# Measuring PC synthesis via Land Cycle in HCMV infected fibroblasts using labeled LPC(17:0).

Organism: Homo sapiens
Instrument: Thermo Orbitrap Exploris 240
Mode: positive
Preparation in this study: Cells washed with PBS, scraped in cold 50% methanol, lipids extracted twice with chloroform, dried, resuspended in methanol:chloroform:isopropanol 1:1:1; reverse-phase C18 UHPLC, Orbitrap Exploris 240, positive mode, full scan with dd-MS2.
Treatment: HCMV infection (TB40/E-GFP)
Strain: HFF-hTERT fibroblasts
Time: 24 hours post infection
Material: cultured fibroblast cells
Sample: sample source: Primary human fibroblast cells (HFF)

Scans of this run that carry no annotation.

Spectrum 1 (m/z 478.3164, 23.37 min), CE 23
79.0634 [0.20]
84.0527 [0.18]
116.8962 [0.18]
171.8891 [0.22]
192.9555 [0.18]
202.0773 [1.00]
233.2364 [0.18]
353.1087 [0.18]
421.7463 [0.18]
429.9341 [0.17]

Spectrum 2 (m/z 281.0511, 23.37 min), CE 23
202.0294 [0.20]
202.0772 [1.00]
203.0826 [0.21]
231.8614 [0.19]
233.2065 [0.18]
281.0519 [0.39]

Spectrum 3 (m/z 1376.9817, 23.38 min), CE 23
202.0778 [1.00]
232.9928 [0.22]
244.1389 [0.23]
269.8904 [0.22]
430.3511 [0.22]
521.0089 [0.25]
625.8121 [0.23]
840.7126 [0.21]
847.8999 [0.21]
967.1589 [0.25]

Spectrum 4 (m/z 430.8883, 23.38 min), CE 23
67.0576 [0.20]
71.0571 [0.19]
73.0467 [0.23]
202.0776 [1.00]
203.0806 [0.20]
361.0257 [0.37]

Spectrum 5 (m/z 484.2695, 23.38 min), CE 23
146.0557 [0.17]
175.1393 [0.16]
202.0779 [1.00]
375.0188 [0.20]
469.7602 [0.15]
484.2747 [0.28]

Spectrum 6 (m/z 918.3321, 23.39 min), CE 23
119.9051 [0.19]
143.9203 [0.18]
202.0773 [1.00]
210.1366 [0.18]
397.8232 [0.18]
657.1319 [0.24]
694.3331 [0.18]
770.3273 [0.19]
823.9561 [0.21]
829.2578 [0.22]

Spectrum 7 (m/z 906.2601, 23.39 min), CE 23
99.9413 [0.20]
149.1405 [0.22]
202.0776 [1.00]
548.0740 [0.20]
552.0247 [0.22]
666.6013 [0.20]

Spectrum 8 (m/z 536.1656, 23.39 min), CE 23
80.9165 [0.15]
192.9927 [0.13]
202.0778 [0.71]
281.0508 [0.22]
299.0612 [1.00]
415.0371 [0.41]
444.6749 [0.15]
473.7885 [0.15]
503.1065 [0.28]
525.3726 [0.15]

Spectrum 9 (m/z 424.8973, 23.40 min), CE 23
202.0776 [1.00]
245.8859 [0.22]
261.1999 [0.21]
356.8487 [0.41]
383.9773 [0.23]

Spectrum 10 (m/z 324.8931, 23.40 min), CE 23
50.9097 [0.17]
65.0971 [0.18]
94.8971 [0.22]
202.0777 [1.00]
203.0814 [0.25]
256.9059 [0.28]

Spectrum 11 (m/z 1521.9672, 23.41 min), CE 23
202.0780 [0.63]
219.3060 [0.14]
248.6000 [0.16]
516.6315 [0.16]
702.0217 [0.16]
789.4950 [0.15]
987.9561 [0.16]
1157.9827 [0.14]
1502.8226 [0.16]
1521.9703 [1.00]

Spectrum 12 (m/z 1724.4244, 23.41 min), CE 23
167.2563 [0.27]
195.3235 [0.22]
202.0778 [1.00]
204.1551 [0.28]
207.4040 [0.25]
301.4240 [0.27]
318.3539 [0.26]
438.4279 [0.29]
589.4637 [0.25]
1489.1460 [0.25]

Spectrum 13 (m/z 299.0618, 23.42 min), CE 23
180.2292 [0.16]
202.0781 [1.00]
211.0340 [0.18]
225.1300 [0.20]
299.0609 [0.34]

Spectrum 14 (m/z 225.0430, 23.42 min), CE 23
50.0297 [0.17]
115.9867 [0.17]
202.0779 [1.00]
203.0824 [0.25]
225.0430 [0.88]

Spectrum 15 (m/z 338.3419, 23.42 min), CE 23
51.0403 [0.19]
66.0861 [0.22]
92.9858 [0.21]
118.0838 [0.19]
139.9028 [0.22]
202.0771 [1.00]
259.9474 [0.23]
295.7848 [0.22]
307.2403 [0.19]
338.3422 [0.58]

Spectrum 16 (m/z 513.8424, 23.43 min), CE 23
66.0952 [0.17]
72.0368 [0.17]
117.9183 [0.18]
154.8666 [0.19]
202.0781 [1.00]
204.0840 [0.17]
367.6604 [0.18]

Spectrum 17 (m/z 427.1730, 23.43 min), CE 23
70.0872 [0.15]
193.9424 [0.14]
201.0479 [0.15]
202.0780 [0.55]
211.7623 [0.14]
228.0288 [0.17]
337.7249 [0.15]
427.1729 [1.00]

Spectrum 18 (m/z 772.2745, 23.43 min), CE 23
80.9481 [0.25]
88.9781 [0.22]
100.9111 [0.26]
202.0775 [1.00]
221.0841 [0.21]
307.6851 [0.22]
347.0682 [0.20]

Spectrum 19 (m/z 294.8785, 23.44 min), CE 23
95.0643 [0.17]
124.1619 [0.19]
160.8999 [0.17]
164.9204 [0.48]
184.1472 [0.16]
202.0776 [1.00]
225.0432 [0.27]
234.2557 [0.17]
251.8283 [0.22]
294.8797 [0.19]

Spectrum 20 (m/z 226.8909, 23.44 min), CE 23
52.0293 [0.21]
87.8847 [0.25]
103.1256 [0.23]
110.0735 [0.23]
186.9589 [0.23]
202.0777 [1.00]
226.8905 [0.29]

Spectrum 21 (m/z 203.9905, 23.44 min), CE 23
47.0160 [0.15]
191.0471 [0.15]
202.0773 [0.85]
203.9902 [1.00]

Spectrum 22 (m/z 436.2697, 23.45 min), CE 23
56.7353 [0.19]
64.4414 [0.17]
115.6022 [0.16]
121.4784 [0.16]
171.4508 [0.18]
202.0775 [1.00]
241.0497 [0.21]

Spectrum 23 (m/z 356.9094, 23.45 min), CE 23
65.0317 [0.15]
144.9321 [0.17]
202.0781 [1.00]

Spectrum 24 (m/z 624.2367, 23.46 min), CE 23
195.1464 [0.28]
202.0776 [1.00]
257.9879 [0.29]
295.1033 [0.39]
297.2125 [0.28]
323.6825 [0.34]
562.8401 [0.36]
615.6427 [0.28]

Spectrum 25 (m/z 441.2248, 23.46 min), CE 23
85.0222 [0.03]
107.0983 [0.03]
112.9267 [0.03]
202.0774 [0.12]
363.9725 [0.04]
434.9608 [0.04]
441.2245 [1.00]

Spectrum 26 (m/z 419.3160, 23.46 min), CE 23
51.0458 [0.16]
57.0382 [0.18]
57.9816 [0.16]
158.0831 [0.22]
160.2009 [0.17]
202.0774 [1.00]
208.7649 [0.17]
263.0878 [0.15]
350.8932 [0.25]

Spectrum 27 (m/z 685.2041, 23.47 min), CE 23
202.0778 [1.00]
225.0435 [0.23]
355.0697 [0.25]
356.0715 [0.22]
357.0687 [0.52]
361.0262 [0.27]
429.0893 [0.23]
430.0893 [0.69]
431.0870 [0.47]
432.0871 [0.98]

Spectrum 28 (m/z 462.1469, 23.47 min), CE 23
71.9833 [0.21]
106.9165 [0.21]
108.9917 [0.21]
133.8201 [0.19]
202.0774 [1.00]
208.9458 [0.18]
293.8246 [0.19]
299.9121 [0.20]

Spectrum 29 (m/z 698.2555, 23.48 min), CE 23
80.9478 [0.18]
101.8999 [0.16]
164.0806 [0.17]
202.0774 [1.00]
221.0847 [0.45]
231.2287 [0.16]
239.0947 [0.48]
295.1035 [0.60]
369.1227 [0.24]
534.8571 [0.18]

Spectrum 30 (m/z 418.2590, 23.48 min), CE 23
102.9246 [0.19]
202.0774 [1.00]
220.9350 [0.25]
282.9051 [0.38]
324.1414 [0.19]
347.6588 [0.19]
350.8944 [0.26]
